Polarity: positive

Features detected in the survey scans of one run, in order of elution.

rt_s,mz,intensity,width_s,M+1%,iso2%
281,141.984,3.2e1,4,-,-
281,603.207,2.8e1,7,-,-
281,154.967,8.1e1,49,-,-
281,130.064,4.6e1,3,-,-
282,292.082,4.1e1,3,-,-
282,305.086,3.4e1,4,-,-
282,182.961,6.2e1,15,-,-
282,114.957,4.5e1,4,-,-
282,133.931,2.6e1,9,-,-
282,380.836,2.6e1,6,-,-
282,384.834,2.4e1,3,-,-
283,305.972,6.7e1,3,-,-
283,303.970,2.7e1,3,-,-
284,297.083,3.8e1,8,-,-
284,126.968,2.8e1,36,-,-
284,130.967,4.6e1,23,-,-
284,188.112,3.3e1,4,-,-
284,344.987,3.2e1,4,-,-
285,141.958,9.8e1,18,-,-
285,563.066,8.3e1,3,-,-
285,142.990,4.0e1,9,-,-
285,564.076,2.8e1,4,-,-
286,140.952,1.0e2,109,-,-
286,100.956,2.7e1,8,-,-
287,125.965,6.9e1,56,-,-
287,380.843,2.8e1,16,-,-
287,383.837,2.3e1,8,-,-
289,730.077,7.4e1,4,-,-
289,297.079,3.6e1,9,-,-
289,489.139,3.5e1,3,-,-
289,325.103,2.8e1,5,-,-
289,471.131,2.8e1,3,-,-
290,715.028,1.0e2,2,-,-
290,415.972,9.6e1,5,-,-
290,734.072,8.0e1,3,-,-
290,477.034,7.2e1,4,-,-
290,229.971,4.8e1,4,-,-
290,350.005,4.5e1,5,-,-
290,223.064,4.2e1,6,-,-
290,443.010,3.8e1,3,-,-
